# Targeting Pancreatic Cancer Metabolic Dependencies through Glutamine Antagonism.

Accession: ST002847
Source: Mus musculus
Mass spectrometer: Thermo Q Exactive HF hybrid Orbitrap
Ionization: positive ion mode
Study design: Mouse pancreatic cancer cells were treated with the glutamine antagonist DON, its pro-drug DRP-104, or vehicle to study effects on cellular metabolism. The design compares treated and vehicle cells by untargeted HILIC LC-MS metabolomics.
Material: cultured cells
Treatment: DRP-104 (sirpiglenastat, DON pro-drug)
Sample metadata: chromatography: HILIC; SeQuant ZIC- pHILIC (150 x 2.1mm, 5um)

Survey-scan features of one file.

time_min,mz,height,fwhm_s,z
15.28,198.9434,1.2e5,13,-
15.28,121.9007,4.3e4,14,-
15.28,121.8562,4.2e4,14,-
15.28,78.0025,3.6e4,11,-
15.28,318.8917,3.2e4,11,-
15.30,212.0381,1.1e5,17,-
15.30,121.8780,5.1e4,16,-
15.30,124.0870,3.6e4,332,-
15.30,204.0869,3.4e4,56,-
15.33,212.1519,1.2e5,8,-
15.35,121.8792,4.3e4,23,-
15.35,158.1539,3.6e4,164,-
15.35,78.0140,3.5e4,8,-
15.37,290.0718,7.9e4,17,-
15.37,228.1957,6.5e4,162,-
15.37,138.0549,4.3e4,26,-
15.37,236.9280,3.7e4,14,-
15.37,75.1005,3.6e4,31,-
15.37,213.1224,3.5e4,167,-
15.39,212.0390,1.2e5,22,-
15.39,226.1798,1.1e5,158,-
15.39,137.9832,9.2e4,17,-
15.39,382.8359,5.0e4,23,-
15.39,256.9274,4.7e4,14,-
15.39,193.1336,3.7e4,61,-
15.41,248.0214,5.6e4,11,-
15.41,77.9908,3.9e4,29,-
15.41,252.9766,3.9e4,17,-
15.41,78.0020,3.7e4,9,-
15.43,212.1500,1.2e5,10,-
15.43,133.0277,6.9e4,11,-
15.45,220.9154,5.6e4,18,-
15.45,254.9383,3.7e4,50,-
15.48,176.9948,1.3e5,12,-
15.50,292.9815,8.8e4,13,-
15.50,121.9013,4.1e4,13,-
15.52,310.0080,9.6e4,13,-
15.52,183.9651,3.5e4,23,-
15.52,293.0972,3.3e4,29,-
15.54,262.8874,1.9e5,23,-
15.54,78.0139,4.2e4,10,-
15.54,121.8568,4.1e4,23,-
15.54,278.8614,3.6e4,22,-
15.56,168.0689,1.1e5,81,-
15.56,314.9631,8.5e4,13,-
15.56,111.0919,3.6e4,30,-
15.56,139.0502,3.4e4,138,-
15.60,354.0255,4.7e4,21,-
15.60,444.0300,3.9e4,21,-
15.62,164.9206,1.5e5,25,-
15.65,121.8798,5.2e4,20,-
15.65,121.9017,3.4e4,12,-
15.65,77.9912,3.3e4,30,-
15.67,212.0405,7.9e4,7,-
15.78,121.8746,3.1e4,12,-
15.80,120.0657,7.3e4,84,-
15.80,77.9900,3.3e4,12,-
15.83,121.8538,3.3e4,7,-
15.85,165.0880,1.5e5,83,-
15.85,121.8763,3.8e4,7,-
15.97,152.0567,5.2e4,93,-
15.97,121.8782,3.8e4,8,-
16.03,142.0862,3.4e4,144,-
16.08,212.0379,6.5e4,13,-
16.10,121.8786,3.5e4,19,-
16.12,175.1442,7.3e4,25,-
16.12,121.9020,3.2e4,15,-
16.14,121.8802,4.0e4,10,-
16.17,121.8573,3.4e4,24,-
16.21,164.1282,3.6e4,31,-
16.25,212.1497,6.9e4,5,-
16.28,145.9855,2.4e5,145,-
16.28,156.0768,8.5e4,101,-
16.28,172.1160,7.1e4,129,-
16.30,215.0157,1.1e5,57,1
16.30,212.0402,7.2e4,19,-
16.30,77.9927,3.4e4,8,-
16.32,78.0149,3.2e4,9,-
16.37,262.9064,7.0e4,111,-
16.37,354.0348,4.8e4,334,-
16.48,369.2486,7.9e4,24,1
16.50,185.1284,2.2e5,20,2
16.54,300.8910,5.5e4,64,-
16.54,121.9016,3.4e4,26,-
16.56,149.0233,2.4e5,154,-
16.56,121.8573,3.2e4,27,-
16.65,147.9836,8.4e4,140,-
16.65,121.8793,4.0e4,27,-
16.67,179.1284,1.7e5,23,-
16.67,357.2485,8.6e4,25,1
16.67,298.1866,8.3e4,25,1
16.67,244.1904,3.5e4,207,-
16.67,121.9013,3.2e4,12,-
16.67,193.1336,3.2e4,76,-
16.74,330.0722,7.2e4,74,-
16.74,78.0143,3.3e4,7,-
16.74,121.9021,3.2e4,11,-
16.76,121.8800,4.1e4,11,-
16.81,405.0082,1.6e5,16,1
16.81,603.0218,9.5e4,16,1
16.81,212.1507,7.8e4,11,-
16.81,598.0660,7.0e4,16,1
16.81,625.0034,5.2e4,19,1
16.81,76.0764,4.7e4,27,-
16.81,422.0345,3.6e4,15,-
16.81,121.8579,3.4e4,13,-
16.83,103.9557,1.3e5,121,-
16.90,250.0377,5.0e4,21,-
16.90,121.8584,3.2e4,8,-
16.92,212.1491,4.7e4,12,-
16.92,121.9034,3.4e4,19,-
16.94,121.8808,3.9e4,17,-
16.96,212.0385,7.1e4,12,-
17.01,212.1522,6.3e4,11,-
17.05,121.8598,3.4e4,15,-
17.10,212.1502,7.3e4,21,-
17.10,86.1113,5.2e4,8,-
17.10,172.1160,4.5e4,36,-
17.12,121.8820,4.5e4,8,-
17.12,87.0938,3.2e4,7,-
17.14,78.0163,3.6e4,9,-
17.14,77.9934,3.5e4,5,-
17.19,86.1113,1.0e5,11,-
17.19,121.8828,4.3e4,13,-
17.21,152.0917,5.7e4,122,-
17.21,87.0939,5.6e4,5,-
17.21,121.9052,3.9e4,17,-
17.26,77.9939,3.5e4,11,-
17.28,121.8611,3.6e4,13,-
17.30,86.1115,1.1e5,9,-
17.30,86.0822,8.9e4,8,-
17.30,121.8839,5.4e4,13,-
17.30,78.0057,3.5e4,13,-
17.30,86.1257,3.3e4,11,-
17.32,87.0939,9.3e4,6,-
17.32,121.9064,4.2e4,9,-
17.32,78.0171,4.1e4,16,-
17.32,714.7237,3.5e4,20,-
17.34,86.0826,1.5e5,5,-
17.34,86.1117,1.1e5,10,-
17.34,77.9943,4.5e4,15,-
17.34,121.8623,4.3e4,16,-
17.37,212.0398,5.8e4,9,-
17.37,100.0761,5.5e4,82,-
17.39,86.1116,1.6e5,5,-
17.39,212.1517,6.6e4,17,-
17.39,121.8639,4.5e4,9,-
17.39,78.0174,4.2e4,10,-
17.41,86.1260,4.6e4,17,-
17.41,88.1036,4.2e4,32,-
17.41,78.0069,3.6e4,13,-
17.43,86.0827,1.6e5,4,-
17.43,121.8855,5.0e4,17,-
17.43,86.0671,4.6e4,8,-
17.43,69.0706,3.5e4,33,-
17.47,86.0824,1.6e5,5,-
17.47,121.8879,6.0e4,9,-
17.47,121.9086,4.7e4,14,-
17.47,78.0193,4.7e4,11,-
17.47,86.0681,4.5e4,18,-
17.50,121.8869,4.5e4,7,-
17.52,78.0187,3.5e4,8,-
17.54,212.1500,5.3e4,13,-
17.54,160.1808,3.5e4,41,-
17.56,78.0202,3.9e4,7,-
17.56,86.1050,3.7e4,29,-
17.56,78.0083,3.2e4,11,-
17.56,714.8078,3.2e4,22,-
17.58,86.0825,1.6e5,8,-
17.58,121.8895,4.0e4,11,-
17.58,121.8665,3.7e4,8,-
17.61,198.9434,3.9e4,33,-
17.63,86.0827,1.3e5,12,-
17.63,212.0402,5.4e4,12,-
17.63,77.9961,3.9e4,8,-
17.65,86.1115,1.5e5,12,-
17.65,121.8863,5.7e4,17,-
17.65,86.0681,4.2e4,20,-
17.67,86.0828,9.5e4,7,-
17.67,121.9089,4.3e4,13,-
17.67,121.8637,4.1e4,8,-
17.70,86.0834,7.7e4,4,-
17.74,86.0824,1.1e5,8,-
17.74,121.8650,4.4e4,23,-
17.76,86.1123,5.8e4,8,-
17.76,78.0187,4.0e4,11,-
17.76,78.0072,3.2e4,8,-
17.81,121.9073,4.0e4,9,-
17.83,121.8844,5.4e4,8,-
17.85,70.0658,2.3e5,28,-
17.85,86.1119,6.2e4,15,-
17.85,212.0336,3.5e4,17,-
17.89,344.1838,5.1e4,24,-
17.89,168.0688,4.4e4,14,-
17.92,212.0339,3.9e4,22,-
17.92,121.8643,3.8e4,12,-
17.96,88.0762,1.7e5,316,-
17.98,212.1495,5.7e4,31,-
17.98,121.8627,3.3e4,9,-
18.01,189.1346,8.0e4,23,-
18.05,121.8867,4.3e4,5,-
18.16,165.0880,4.2e4,82,-
18.16,121.8647,3.3e4,22,-
18.18,112.0872,2.5e5,409,-
18.18,144.1020,9.8e4,19,-
18.18,121.8868,3.9e4,14,-
18.21,123.0554,2.4e5,43,-
18.23,255.0969,6.0e4,37,-
18.30,121.8877,3.5e4,8,-
18.32,220.9252,2.0e5,216,-
18.39,121.8870,3.6e4,22,-
18.43,198.9435,4.0e4,96,-
18.50,212.0341,4.4e4,20,-
18.53,100.1124,5.5e4,110,-
18.59,137.0709,2.4e5,24,1
18.59,212.0403,5.9e4,15,-
18.61,212.1488,3.2e4,4,-
18.68,325.1596,5.5e4,26,-
18.70,193.0948,7.7e4,70,-
18.70,121.8880,3.7e4,16,-
18.70,252.0483,3.6e4,30,-
18.73,212.1494,4.9e4,9,-
18.77,236.0724,1.2e5,117,-
18.77,445.1632,6.5e4,101,-
18.79,235.0800,2.2e5,118,-
18.84,103.9557,1.1e5,43,-
18.86,405.1982,5.6e4,199,1
18.91,251.0538,4.8e4,122,-
18.91,252.0486,3.5e4,16,-
18.93,212.1508,6.9e4,12,-
18.97,121.8864,3.2e4,8,-
19.02,156.0767,3.7e4,75,-
19.04,121.8881,4.1e4,6,-
19.06,212.0340,4.6e4,18,-
19.09,152.0567,3.9e4,308,-
19.11,78.0203,3.7e4,8,-
19.13,212.0386,8.4e4,18,-
19.13,212.1491,5.3e4,6,-
19.13,252.0483,3.5e4,15,-
19.18,121.9113,4.0e4,15,-
19.18,244.1903,3.9e4,97,-
19.18,78.0208,3.6e4,8,-
19.20,121.8871,4.5e4,16,-
19.25,212.1513,8.8e4,15,-
19.27,103.9557,1.1e5,23,-
19.27,77.9971,4.5e4,21,-
19.27,78.0194,4.4e4,7,-
19.27,231.0689,4.1e4,28,-
19.31,199.0907,2.1e5,21,-
19.31,154.1236,1.9e5,20,-
19.31,129.1023,1.5e5,24,-
19.31,121.8656,5.2e4,11,-
19.31,121.9105,5.1e4,16,-
19.31,89.0918,4.4e4,24,-
19.31,239.0830,4.2e4,21,-
19.31,423.1814,3.9e4,24,-
19.33,136.1001,9.0e4,21,-
19.33,212.0402,6.9e4,9,-
19.33,212.0339,4.3e4,27,-
19.33,78.0202,3.8e4,16,-
19.33,78.0084,3.5e4,19,-
19.36,121.8668,4.4e4,23,-
19.38,103.9557,1.1e5,27,-
19.38,137.1162,1.0e5,23,-
19.38,154.1299,4.4e4,23,-
19.40,77.9977,4.3e4,7,-
19.42,121.8893,5.3e4,13,-
19.44,212.1494,6.4e4,8,-
19.44,121.8672,4.1e4,11,-
19.46,121.9116,3.6e4,11,-
19.46,77.9978,3.6e4,5,-
19.46,78.0089,3.3e4,17,-
19.55,121.8879,5.1e4,11,-
19.60,121.8861,4.4e4,7,-
19.64,252.0481,3.6e4,25,-
19.64,244.1904,3.6e4,32,-
19.69,252.1626,4.1e4,32,-
19.73,121.8633,3.5e4,8,-
19.76,212.1507,8.0e4,27,-
19.76,252.0485,3.3e4,20,-
19.85,212.0405,4.7e4,15,-
19.85,121.8640,3.3e4,5,-
19.91,212.1493,5.6e4,15,-
19.96,78.0192,4.2e4,12,-
19.98,121.8867,4.8e4,9,-
19.98,77.9952,3.3e4,10,-
20.00,185.1714,5.1e4,16,-
20.04,78.0076,4.2e4,15,-
20.07,212.0337,6.7e4,59,-
20.07,242.9070,5.4e4,276,-
20.07,75.0761,3.4e4,9,-
20.07,217.1070,3.2e4,47,-
20.09,121.9093,4.9e4,9,-
20.11,121.8663,5.2e4,12,-
20.11,77.9966,4.7e4,22,-
20.11,139.0501,3.2e4,112,-
20.11,171.1379,3.2e4,99,-
20.14,185.1723,1.5e5,12,-
20.14,186.1331,1.2e5,8,-
20.14,121.8877,7.8e4,12,-
20.14,175.1601,6.7e4,12,-
20.14,212.1495,6.6e4,13,-
20.14,121.8648,6.2e4,21,-
20.14,77.9964,5.6e4,8,-
20.14,78.0193,5.5e4,16,-
20.14,78.0083,4.6e4,12,-
20.14,193.1336,3.6e4,56,-
20.16,170.0961,3.3e4,28,-
20.18,77.9969,5.9e4,8,-
20.18,121.9103,5.4e4,19,-
20.18,78.0196,5.3e4,11,-
20.20,78.0218,3.7e4,5,-
20.22,185.0809,1.2e5,15,-
20.22,78.0203,6.4e4,5,-
20.22,77.9980,6.4e4,8,-
20.22,185.2178,3.9e4,25,-
20.24,176.1160,2.3e5,30,-
20.24,158.0923,1.7e5,33,-
20.24,130.0975,1.4e5,31,-
20.24,219.0823,6.7e4,26,-
20.24,121.8672,6.6e4,6,-
20.24,75.0761,6.0e4,18,-
20.24,180.9040,4.3e4,74,-
20.24,219.1083,3.2e4,22,-
20.26,122.0845,2.0e5,30,-
20.26,386.2053,1.5e5,26,1
20.26,88.0762,1.4e5,8,-
20.26,197.1006,1.1e5,26,-
20.26,121.8898,8.2e4,11,-
20.26,185.0366,4.2e4,17,-
20.26,244.1903,3.7e4,275,-
20.26,193.1336,3.4e4,65,-
20.28,78.0212,6.0e4,14,-
20.28,77.9982,5.8e4,14,-
20.28,70.0658,4.7e4,11,-
20.28,229.1168,4.6e4,26,-
20.28,189.0983,3.6e4,26,-
20.28,184.5313,3.3e4,17,-
20.28,185.7258,3.2e4,17,-
20.28,198.1237,3.2e4,136,-
20.31,229.0907,1.1e5,25,-
20.31,121.9124,6.7e4,14,-
20.31,175.0773,6.7e4,13,-
20.31,78.0098,5.3e4,10,-
20.31,170.0965,3.3e4,66,-
20.33,175.1613,7.8e4,22,-
20.33,167.1164,3.7e4,34,-
20.35,103.9557,1.3e5,46,-
20.35,121.8679,6.7e4,13,-
20.37,185.0815,1.6e5,18,-
20.37,77.9984,5.8e4,10,-
20.37,121.9113,5.7e4,6,-
20.37,487.5666,4.4e4,18,-
20.37,139.0178,3.4e4,274,-
20.39,212.0389,8.5e4,33,-
20.39,121.8895,8.3e4,16,-
20.39,78.0087,5.2e4,6,-
20.39,175.0760,5.2e4,8,-
20.39,175.1599,4.1e4,23,-
20.39,194.1175,3.4e4,98,-
20.41,163.1328,7.9e4,405,-
20.41,121.8906,7.0e4,12,-
20.41,121.8683,5.4e4,10,-
20.41,70.0658,4.4e4,22,-
20.41,257.9323,4.4e4,22,-
20.43,228.1956,6.2e4,411,-
20.43,121.9126,5.5e4,10,-
20.43,78.0228,4.8e4,9,-
20.43,241.1542,3.9e4,324,-
20.45,185.1717,1.0e5,16,-
20.45,172.1160,6.0e4,399,-
20.45,78.0201,5.3e4,4,-
20.45,262.8876,3.9e4,21,-
20.45,155.1269,3.9e4,41,-
20.45,213.1225,3.4e4,250,-
20.48,186.1332,1.2e5,11,-
20.48,168.0688,9.5e4,321,-
20.48,121.8694,3.5e4,9,-
20.50,78.0203,5.1e4,12,-
20.50,487.5630,3.6e4,29,-
20.54,212.1496,6.7e4,19,-
20.54,121.8873,5.9e4,7,-
20.59,75.0761,3.5e4,10,-
20.61,78.0092,4.5e4,26,-
20.65,77.9979,4.2e4,10,-
20.67,78.0097,3.4e4,8,-
20.70,185.0818,7.6e4,21,-
20.70,121.8673,4.4e4,19,-
20.74,212.0337,5.7e4,13,-
20.74,121.8903,3.7e4,24,-
20.76,121.9108,3.5e4,7,-
20.81,78.0212,3.6e4,16,-
20.83,77.9985,3.4e4,13,-
20.87,78.0220,3.5e4,20,-
20.92,121.8687,3.4e4,8,-
20.92,121.9133,3.3e4,18,-
20.96,103.9557,1.1e5,39,-
21.01,86.0606,4.5e4,370,-
21.03,121.8921,3.8e4,11,-
21.08,121.9138,3.2e4,11,-
